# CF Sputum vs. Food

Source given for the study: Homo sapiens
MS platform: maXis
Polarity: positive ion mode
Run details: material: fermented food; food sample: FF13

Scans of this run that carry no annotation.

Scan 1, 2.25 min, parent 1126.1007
205.0973 100
188.0699 62
922.0131 37
976.6401 20
713.6421 17
809.0366 16
170.0587 14
891.2325 14
984.0279 13
120.0824 13
639.1276 12
243.0532 12
207.1023 12
613.0610 12
759.1477 11
755.1821 11
922.2614 11
203.2195 10
700.8544 10
827.0591 10
670.2579 10
789.9662 10
924.0305 10
1049.1093 10
147.0582 9
204.9119 9
206.0975 9
923.0025 9

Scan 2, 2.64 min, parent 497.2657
497.2635 100
171.0745 33
357.2073 28
311.1751 25
112.0527 21
89.1099 21
199.1146 20
215.1410 20
380.9692 20
403.7170 20
169.1372 19
421.2698 19
428.2795 19
451.2193 19
453.2372 19
357.1539 18
495.2609 18
488.2516 18
363.6984 18
463.1940 18
155.1232 17
351.1730 17
133.0535 17
426.2580 17
440.6721 17
132.0785 17
474.2550 17
222.9606 17

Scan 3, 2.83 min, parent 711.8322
456.2106 100
286.1408 49
711.8368 45
457.2119 24
709.3223 24
287.1443 23
617.7842 19
138.0583 19
229.0986 18
703.3274 17
472.2427 16
286.2151 15
569.3178 14
268.1213 14
482.2173 13
425.1215 13
155.0810 13
650.2764 13
395.6692 13
603.8181 13
709.3633 12
619.3026 12
694.6004 12
379.1978 12
544.5875 12
569.7780 12
461.7273 11
617.8737 11

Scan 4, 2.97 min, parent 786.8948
786.8947 100
784.3359 23
136.0604 17
756.9373 17
372.1056 17
693.8407 16
189.0820 16
590.7993 15
693.0935 15
785.3691 14
246.1424 14
664.8197 14
353.1689 13
426.1966 13
483.2238 13
494.2968 13
626.2534 13
286.1414 13
650.8300 13
713.3294 13
727.3713 13
215.1323 13
692.8348 13
152.0562 12
504.6968 12
510.1687 12
714.8515 12
710.3224 12

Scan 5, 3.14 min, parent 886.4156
472.2387 100
886.4186 86
473.2422 29
325.1892 25
754.3617 25
625.3058 20
597.3238 20
474.2455 19
512.2256 19
869.4129 18
455.2060 16
340.1880 15
539.3403 15
313.1348 14
341.1859 13
468.3635 13
471.1899 13
216.0838 13
451.1998 13
86.0922 13
454.2251 13
884.4540 13
638.8113 12
138.1248 12
449.2251 12
643.6235 12
756.3658 12
875.5000 12

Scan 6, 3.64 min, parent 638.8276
203.1041 100
500.2750 36
187.1483 24
290.1360 23
399.1964 21
501.2905 18
410.2293 17
455.2707 17
86.0590 16
482.2657 15
547.8073 15
635.3292 15
529.2684 15
612.3477 15
392.2016 15
181.0936 14
389.2115 14
517.2372 14
488.7480 14
492.7641 14
74.0188 13
425.2202 13
235.1101 13
395.2149 13
171.1180 13
183.1465 13
635.7702 13
208.1343 12

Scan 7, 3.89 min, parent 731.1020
377.0457 100
355.0630 32
378.0481 22
379.0472 18
399.0303 16
356.0655 14
262.0214 12
261.0226 11
527.2725 9
335.2945 9
721.8815 9
127.0826 9
383.2155 8
110.0731 8
231.1224 8
564.5197 8
185.1611 8
610.0043 8
273.0921 8
169.1295 7
349.1127 7
300.1651 7
452.2944 7
311.2385 7
408.6972 7
365.6841 7
448.0515 7
141.0984 7

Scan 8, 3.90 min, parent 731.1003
377.0458 100
355.0639 32
378.0497 25
379.0455 21
284.1573 12
170.1419 11
556.2848 10
320.1243 10
273.0823 10
173.1289 10
467.1343 10
573.8384 9
201.1198 9
506.0108 9
300.1589 9
326.0985 9
185.0907 9
598.7743 9
377.1548 8
380.0855 8
417.0378 8
235.1348 8
270.1469 8
381.1403 8
339.1895 8
509.2623 8
589.2593 8
281.1062 8

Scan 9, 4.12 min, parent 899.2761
207.0643 100
369.1201 34
430.1883 22
187.0890 17
531.1633 17
896.3671 17
447.1300 17
271.9007 15
351.1081 15
457.0665 14
135.0050 14
442.2674 14
233.1513 14
279.0334 14
599.9221 14
158.0909 13
279.1430 13
370.1268 13
562.3815 13
86.0959 12
537.6933 12
351.1468 12
656.0531 12
433.2053 12
441.0727 12
649.2026 12
485.1992 11
587.6577 11

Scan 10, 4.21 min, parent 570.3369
184.0732 100
185.0799 17
570.3427 13
104.1202 12
309.2146 11
247.0351 11
283.1227 11
293.1981 11
340.1674 10
245.1329 10
313.0680 10
397.1934 10
184.1480 10
284.1303 10
395.7290 10
398.7757 10
200.0920 10
244.1256 10
149.1314 9
158.9594 9
180.0760 9
358.0832 9
159.0195 9
215.1322 9
227.0905 9
231.1404 9
411.1479 9
535.8652 9

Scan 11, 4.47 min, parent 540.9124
352.9491 100
379.0313 74
540.9136 72
381.0296 63
354.9452 58
382.0329 37
153.0002 36
380.0329 36
200.9560 34
538.9193 29
355.9489 28
444.9195 26
210.0656 21
299.1025 19
113.0292 17
202.9525 14
353.9480 14
230.0508 14
231.1617 14
84.0772 13
197.1338 13
295.2304 13
356.9487 13
233.9900 12
129.1027 12
431.0116 12
210.1122 11
279.3459 11

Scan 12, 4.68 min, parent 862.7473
187.1076 100
159.0722 19
136.0736 17
415.1902 15
117.0264 12
188.1100 12
280.1637 11
358.7682 11
729.4313 11
325.1944 11
363.2589 11
458.2690 11
729.3863 11
120.0816 11
265.0675 11
786.4595 11
768.4269 10
451.1239 10
637.1647 10
860.6477 10
190.1276 10
365.3419 10
618.2354 10
288.1630 10
516.2930 10
647.2951 10
130.0532 10
199.1035 10

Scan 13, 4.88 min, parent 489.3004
489.3065 100
413.2707 71
176.0758 38
470.2857 37
226.0970 34
353.0231 32
81.0715 31
186.1360 28
253.1935 28
432.4652 27
450.2165 27
247.0444 27
217.2102 26
264.1653 26
112.0485 25
335.1669 25
456.9393 25
127.1228 25
458.1213 25
131.0024 25
203.0836 25
361.2159 24
416.1773 24
472.2908 24
118.0868 24
277.1407 24
278.1046 24
165.0976 23

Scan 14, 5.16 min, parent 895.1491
355.2451 100
356.2456 22
353.2309 19
280.2400 8
354.2699 7
355.1363 7
358.1357 7
294.8340 7
801.4723 7
670.9047 7
310.2114 6
108.0820 6
325.1189 6
827.0370 6
314.2754 6
354.9191 6
449.1119 6
279.2293 6
782.2194 6
354.2309 6
357.1267 6
674.9183 6
357.2468 6
352.1421 5
356.9367 5
357.1846 5
260.1549 5
261.2462 5

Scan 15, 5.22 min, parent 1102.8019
562.8975 100
542.9124 98
540.9125 83
560.8992 53
564.8931 43
541.9142 40
543.9174 27
563.8997 22
544.9097 15
561.9062 11
539.9240 11
538.9165 10
540.8093 9
562.1224 8
565.8973 8
299.9830 7
1061.3719 7
430.5079 7
994.6259 6
543.0073 6
563.9998 6
262.8906 6
443.9120 6
482.9514 6
562.0166 6
569.8829 6
852.7870 6
379.0472 6

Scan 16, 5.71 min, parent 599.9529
540.9150 100
538.9166 55
542.9106 35
168.9939 30
354.9547 28
352.9477 27
541.9139 17
356.9595 14
543.9210 11
355.9486 10
152.9976 9
381.0318 8
228.9695 8
539.9207 7
382.0369 7
540.0283 7
417.1558 6
379.0313 6
275.0367 6
174.0401 6
366.9316 5
375.2158 5
229.0988 5
303.2350 5
210.0672 5
328.2159 5
269.1576 5
275.0004 5

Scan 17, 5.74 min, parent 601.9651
356.9611 100
354.9581 94
168.9933 77
540.9148 63
542.9156 43
357.9604 33
202.9506 26
244.2655 25
541.9215 21
355.9593 21
352.9482 20
246.9789 18
540.9754 17
228.9673 17
355.0317 17
418.9619 16
180.8878 16
354.0100 16
303.0483 16
279.1864 15
303.2317 15
144.0677 15
223.0052 15
346.9913 15
353.0532 15
152.9999 14
72.0685 14
326.9605 14

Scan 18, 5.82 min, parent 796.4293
303.2291 100
419.2403 22
304.2312 20
288.2847 19
435.1727 16
401.1894 14
417.1590 14
423.1721 13
353.1985 11
601.4567 11
356.2122 10
365.3226 10
263.2378 10
298.2674 10
305.2494 9
480.3729 9
247.2287 9
131.0684 9
296.2932 9
371.0439 9
476.1735 8
517.1964 8
542.3588 7
321.2481 7
335.2831 7
355.2262 7
416.9926 7
303.1761 7

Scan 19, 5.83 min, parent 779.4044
303.2317 100
304.2290 26
282.2454 21
321.2282 21
311.9259 16
356.2310 15
344.2084 15
640.1885 15
748.9949 14
328.9546 14
176.0727 14
299.1057 13
385.1866 13
658.1423 13
381.1709 12
401.0573 12
245.2169 12
584.4960 12
172.0710 11
244.1628 11
322.2365 11
339.2440 11
178.1578 11
356.1523 11
361.2346 11
245.2635 11
344.8320 11
102.0595 11

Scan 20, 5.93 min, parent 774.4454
298.2726 100
281.2447 73
303.2304 43
263.2353 42
282.2473 36
245.2259 31
149.1329 29
299.2797 26
398.2353 19
219.2095 16
211.1671 15
396.2412 15
199.1704 14
264.2398 14
169.1291 14
167.1418 14
244.7871 14
299.3219 13
143.1169 13
197.1528 12
119.8384 12
133.0991 12
289.2862 11
207.1715 11
237.9836 11
375.2903 11
277.2196 11
193.1578 11

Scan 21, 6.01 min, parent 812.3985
303.2298 100
437.1964 39
417.1638 35
304.2361 29
298.2738 24
435.1705 16
321.2389 14
325.1197 9
419.1576 9
396.2404 9
281.2512 9
321.3102 8
436.1886 8
184.0701 8
147.1188 8
263.2297 8
119.0849 7
238.0642 7
438.2023 7
292.8849 7
191.1104 7
442.1055 7
335.1715 7
418.1709 7
439.1431 7
710.9594 6
216.1689 6
185.1505 6

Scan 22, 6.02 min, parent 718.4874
304.2848 100
305.2877 20
339.2513 14
437.1960 3
306.2917 3
307.2860 3
119.0826 3
286.2744 3
340.2542 2
415.2145 2
184.0688 2
281.1379 2
135.0791 2
304.2381 2
306.2440 2
148.0775 2
257.2682 2
256.2620 1
339.2985 1
578.5311 1
213.1824 1
577.5175 1
211.0874 1
289.2871 1
207.1006 1
212.2384 1
531.3018 1
120.0957 1

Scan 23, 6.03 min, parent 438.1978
438.1967 100
303.1159 25
121.0699 21
223.1004 16
87.0430 15
219.7491 14
151.0763 14
287.1678 13
244.2781 13
158.9045 13
283.0494 13
109.0744 12
297.1498 12
236.1694 12
83.9533 12
275.1328 12
135.0006 12
175.0252 11
91.0533 11
197.0921 11
319.1934 11
224.2004 10
258.1650 10
333.0744 10
337.0222 10
352.9190 10
208.0773 10
213.1255 10

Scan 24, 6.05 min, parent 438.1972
438.1974 100
120.0803 25
434.2199 25
118.0825 24
303.1331 24
303.1113 23
119.0869 22
113.0608 21
293.2731 19
135.0777 18
230.0809 18
265.1848 17
297.8661 17
356.2576 17
295.0220 17
124.0820 16
213.0846 16
238.1559 16
305.2635 16
163.1064 16
338.9880 16
274.9775 14
298.9684 14
409.1634 14
218.0431 14
123.1140 14
255.1331 14
308.2158 14

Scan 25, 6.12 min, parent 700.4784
286.2740 100
268.2626 49
287.2797 41
288.2883 22
269.2683 17
437.1935 13
289.2895 11
438.2052 6
184.0727 5
394.3039 5
415.2114 5
235.0618 5
147.1043 5
339.2520 5
269.2951 5
282.1139 5
539.1796 5
296.8792 5
162.0446 5
120.0935 5
194.9769 5
399.2329 5
231.1196 5
405.1648 4
89.1044 4
233.2246 4
259.7452 4
261.1214 4

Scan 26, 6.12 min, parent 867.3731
453.1690 100
454.1713 76
455.1689 37
437.1910 29
438.1895 18
382.2591 13
215.1471 11
452.8275 11
307.8533 11
676.0458 11
437.2993 10
451.1794 10
605.5403 9
249.1520 8
306.2267 8
509.1864 8
199.1682 8
517.1115 8
371.4315 8
373.2266 8
663.4526 8
454.2863 7
167.0396 7
184.0781 7
692.0585 7
711.4573 7
454.2330 7
644.9766 7

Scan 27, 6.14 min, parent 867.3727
453.1676 100
454.1713 40
455.1684 16
437.1936 12
454.2749 5
689.2629 4
606.7632 4
503.1708 4
204.0849 4
345.2975 4
291.3360 4
592.3223 4
648.8336 4
815.2574 4
438.1884 4
532.1218 4
387.0853 4
431.2716 4
548.8127 4
119.0804 3
337.2300 3
456.1769 3
405.2244 3
351.2142 3
565.1195 3
579.1216 3
358.2151 3
457.0245 3

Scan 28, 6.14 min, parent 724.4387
437.1934 100
438.1962 35
313.3194 14
439.1996 7
390.7074 6
394.3252 6
119.0826 5
438.2577 5
708.3636 4
307.2220 4
353.0793 4
440.2400 4
614.2435 4
315.1573 4
431.0693 4
137.0569 4
311.1823 4
314.3110 4
239.1078 4
310.2197 4
308.1914 4
454.1732 4
581.8372 4
184.0779 4
291.1935 4
471.8721 4
481.0184 4
223.1299 4

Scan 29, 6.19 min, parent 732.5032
318.3008 100
316.3218 60
319.3033 19
300.2877 19
437.1924 14
282.2802 11
317.3240 11
320.3065 5
438.1987 4
135.0786 3
119.0832 3
281.1401 3
184.0748 3
319.1704 3
283.2824 3
415.2161 3
301.2932 2
298.1819 2
156.9558 2
322.1975 2
124.0178 2
141.1314 2
123.1250 2
337.2774 2
317.6997 2
723.4525 2
131.0321 2
263.1262 2

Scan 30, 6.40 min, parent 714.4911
282.2786 100
283.2816 19
300.2882 16
361.2333 8
211.2066 7
252.2678 7
285.3076 6
301.2928 5
339.2495 4
184.0725 4
575.5032 4
577.5227 4
300.3448 4
171.1129 4
119.0847 4
279.7978 4
611.8759 4
624.2700 4
258.8518 3
345.2642 3
394.0818 3
284.2867 3
599.5135 3
135.0813 3
264.2720 3
416.3599 3
483.1132 3
359.0695 3

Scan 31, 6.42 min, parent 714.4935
282.2787 100
283.2821 21
300.2912 16
361.2357 5
119.0825 5
301.2907 5
437.1921 5
264.2664 4
311.1261 4
284.2866 4
253.2707 4
253.9564 3
282.1669 3
184.0764 3
211.2009 3
323.1365 3
329.9795 3
359.2164 3
159.0121 3
252.2668 3
327.3847 3
577.5157 3
575.5536 3
575.3581 3
304.1427 3
250.2888 3
252.2992 2
272.3041 2

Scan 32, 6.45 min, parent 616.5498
282.2780 100
283.2822 24
300.2886 20
252.2697 11
316.3209 5
339.2460 5
264.2698 5
146.0932 4
300.1794 4
296.6939 4
408.2270 4
323.1687 4
103.1105 4
202.0397 4
281.2349 4
195.0183 4
211.2095 3
137.9776 3
145.8699 3
197.1114 3
241.0420 3
485.3703 3
156.0730 3
322.2724 3
528.2495 3
324.2631 3
224.1108 3
337.2311 3

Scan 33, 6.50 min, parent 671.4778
373.2249 100
339.2495 53
282.2802 33
355.2182 31
392.2342 21
353.2184 18
316.3176 17
374.2303 17
356.2176 15
290.1905 13
671.4776 12
513.3214 12
433.2474 12
284.2848 11
182.9901 11
596.9083 11
337.9059 11
359.2237 11
184.0709 10
279.1634 10
163.8640 10
289.0944 10
316.3792 10
371.2076 10
119.0914 10
283.2905 10
493.2667 10
227.2016 10

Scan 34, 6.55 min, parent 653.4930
337.2352 100
338.2370 21
339.2513 19
338.3007 11
315.1889 7
337.1312 7
316.3216 6
353.0305 5
317.3229 5
531.1910 5
139.1124 5
272.3237 4
180.0839 4
184.0697 4
481.2492 4
323.3794 4
337.1020 4
406.2211 4
321.1598 4
293.2083 4
329.2828 4
164.9342 4
615.1942 4
352.1422 3
193.7849 3
227.2073 3
258.1039 3
275.0697 3

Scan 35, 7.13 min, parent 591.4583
293.2083 100
321.2386 47
294.2141 24
184.0720 10
322.2440 10
291.1883 6
323.2490 6
299.1611 6
331.2882 5
317.2040 5
304.2054 5
273.2729 5
306.2857 5
135.0019 5
453.3162 5
321.2018 5
510.9775 5
324.2214 5
295.1865 4
290.2311 4
335.2218 4
162.2116 4
265.2134 4
343.2204 4
319.1882 4
106.0398 4
319.2276 4
291.2343 4

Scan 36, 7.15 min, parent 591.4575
293.2088 100
321.2395 62
294.2097 19
291.1906 16
184.0708 11
322.2380 8
367.2441 7
295.2290 7
322.2831 6
319.2267 6
365.2888 5
452.2477 5
459.0580 5
323.2502 5
293.2578 4
205.0889 4
248.1674 4
577.1524 4
531.2554 4
321.1671 4
291.0442 4
440.2677 4
67.0898 4
148.0773 4
310.1697 4
279.1522 4
372.1708 4
311.1928 4

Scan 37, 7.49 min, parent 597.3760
319.2238 100
301.1403 43
595.3795 41
320.2269 25
302.1427 10
149.0246 6
321.2372 6
341.3080 5
317.1118 5
319.1666 4
279.2271 4
297.2426 4
184.0750 3
317.2084 3
303.1448 3
327.2621 2
281.2397 2
250.1282 2
336.3285 2
106.1010 2
221.0767 2
260.1003 2
271.2291 2
223.9648 2
319.2759 2
244.0012 2
265.1353 2
95.0858 2

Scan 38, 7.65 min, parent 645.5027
345.2359 100
346.2402 32
347.2514 28
343.2229 24
347.2148 19
346.2674 16
133.0856 15
375.2449 12
349.2362 12
323.2578 11
348.2511 10
324.2619 10
319.2227 9
121.0691 9
349.2783 8
342.1685 8
196.1469 8
107.0903 7
215.1469 7
140.0636 7
285.2203 7
495.2783 7
115.0841 7
235.1316 7
349.0308 7
643.4695 7
308.2785 7
350.2685 7

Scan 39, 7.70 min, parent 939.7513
639.4859 100
640.4886 41
343.2252 39
637.4725 23
641.4950 19
643.4783 16
357.2299 16
351.2507 14
375.2393 13
341.2073 12
637.3306 12
639.5608 11
345.2386 10
638.4907 9
318.2707 9
461.9591 9
337.2773 9
339.2080 9
358.2376 8
510.3263 8
569.4141 8
635.4733 8
919.5546 8
599.5191 8
381.2298 7
466.3341 7
138.0852 7
551.4246 7

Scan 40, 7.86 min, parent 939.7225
343.2215 100
344.2232 25
641.4796 13
345.2277 6
637.4457 4
646.3931 4
936.7098 3
155.0144 3
269.3143 3
179.1462 3
642.5902 3
173.1680 3
642.4835 3
644.3888 3
612.4415 3
134.0920 2
161.8395 2
337.2744 2
643.3867 2
583.0364 2
346.6507 2
537.3987 2
405.2643 2
626.2334 2
299.2537 2
306.8701 2
468.0755 2
483.3754 2

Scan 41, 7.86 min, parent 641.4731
343.2215 100
345.2353 30
344.2221 21
264.2656 21
321.2364 20
299.2629 16
119.0845 15
327.1916 9
120.0890 8
103.0380 8
367.3344 7
306.2611 6
184.0781 6
320.2273 6
333.2330 6
273.1281 6
184.1103 6
179.1755 6
341.2683 6
121.0800 5
284.0366 5
286.9586 5
240.2813 5
343.2673 5
341.2132 5
344.3636 5
207.1776 5
355.2153 5

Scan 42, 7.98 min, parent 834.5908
184.0729 100
834.5886 21
185.0742 15
575.5020 14
831.5526 10
423.2878 9
716.4867 9
455.3005 8
175.9281 7
124.9981 7
577.5056 7
104.1019 6
440.2841 6
771.4778 6
432.2792 6
208.1056 6
673.5456 6
676.5307 6
416.7776 6
486.2464 6
830.5616 6
281.1860 6
522.5856 5
184.1105 5
532.4379 5
550.5512 5
306.1949 5
477.2674 5

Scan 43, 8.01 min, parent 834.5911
184.0737 100
834.6032 18
832.5949 11
185.0764 9
532.3586 9
171.0999 8
816.5734 8
370.3285 7
114.0352 7
269.1479 6
492.0850 6
428.3578 6
764.3987 6
771.6207 6
213.0788 6
389.2705 6
471.3108 6
227.1774 6
538.1270 6
659.5406 6
775.5129 6
262.2433 6
362.2745 6
419.3116 6
436.3183 6
177.1140 6
317.1754 6
345.2420 6

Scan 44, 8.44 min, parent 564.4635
219.1727 100
305.2124 38
564.4607 37
270.2784 30
271.2813 22
321.2066 18
221.1155 14
265.1436 13
546.4475 13
307.2197 12
421.3643 11
79.0528 10
265.1940 9
264.2808 9
561.5048 9
99.0457 9
123.1185 9
47.9853 8
219.1974 8
390.3729 8
126.0517 8
265.1681 8
558.5095 8
163.1515 8
220.1795 8
337.3141 8
102.0888 8
219.0042 8

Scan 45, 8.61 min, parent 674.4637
323.1856 100
267.1234 94
184.0736 91
433.1895 53
415.1779 49
545.3133 42
489.2491 41
527.2965 38
471.2423 31
324.1894 30
434.1886 27
528.3057 23
268.1234 18
472.2441 16
149.0578 14
379.2526 14
546.3101 13
490.2556 12
546.3522 11
394.3274 10
86.0943 10
416.1753 9
219.1748 9
138.9604 9
205.1279 9
264.2674 9
236.2338 8
286.1331 8

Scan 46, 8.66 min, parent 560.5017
560.5024 100
270.2808 40
184.0720 17
146.0623 13
219.1817 13
144.0785 12
285.3418 12
508.4344 12
187.0568 11
187.1031 11
89.0594 11
142.0754 11
150.0677 11
97.0990 11
305.2189 10
307.1911 10
335.3240 10
489.3558 10
274.1479 10
296.2256 10
247.1355 10
279.1868 10
299.3093 10
146.9790 10
398.2963 10
507.3806 10
237.1052 9
388.9850 9

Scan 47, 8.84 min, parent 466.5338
466.5339 100
184.0728 14
161.1396 10
107.1458 9
182.0981 9
105.0716 9
122.0750 8
169.0466 8
140.0705 8
173.1260 8
207.1402 8
379.2947 8
297.1012 7
447.3106 7
381.1747 7
223.1980 7
433.3127 7
227.0514 7
464.3986 7
189.1638 7
389.3407 7
79.0544 7
242.2840 7
174.0479 7
224.1671 7
425.2200 7
464.3409 7
464.4288 7

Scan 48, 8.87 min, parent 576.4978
219.1744 100
576.5007 73
298.3096 72
184.0699 34
83.0885 15
273.2332 15
120.0912 14
227.9270 14
375.2949 14
294.1485 14
379.2214 14
199.1090 13
283.1795 13
569.7644 13
154.0580 12
315.1889 12
317.3185 12
368.2732 12
369.3498 12
135.1136 12
147.1113 12
496.2120 12
402.9984 11
88.0734 11
197.0639 11
221.1419 11
295.1517 11
151.0626 11

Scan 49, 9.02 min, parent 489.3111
489.3139 100
120.0799 19
184.0728 18
487.4271 17
150.1870 14
209.0706 14
308.3139 14
191.1846 13
138.0923 13
212.2500 12
147.1163 12
231.0531 12
271.2821 12
284.2983 12
486.3437 12
121.0640 11
451.1710 11
209.1339 11
445.3672 11
166.0853 11
184.1348 11
201.0472 11
229.1956 11
163.0076 11
405.6932 11
186.1742 10
155.0665 10
160.1174 10

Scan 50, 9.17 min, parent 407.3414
407.3440 100
184.0739 16
105.0692 15
95.0840 9
131.0821 8
265.2391 8
125.0715 8
347.2690 8
97.0636 8
150.9906 8
159.1826 7
293.2390 7
295.9754 7
133.1109 7
343.2946 7
91.0532 7
111.0659 7
137.0965 7
177.1299 7
137.0103 7
209.1077 7
240.0647 7
265.1647 6
182.0807 6
206.0062 6
352.3065 6
107.0832 6
201.1169 6

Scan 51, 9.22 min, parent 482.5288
482.5289 100
480.5526 52
324.3242 37
464.5150 35
326.2798 35
282.3230 31
184.0726 31
465.3108 30
85.0314 25
116.0565 24
350.3134 24
117.0523 23
254.2773 22
285.0326 22
90.0941 20
159.1074 20
221.1894 19
132.1001 19
335.2873 19
341.3015 19
466.4644 19
438.3805 18
162.0875 18
333.2339 18
442.3391 18
95.0879 18
101.0700 18
267.2275 18
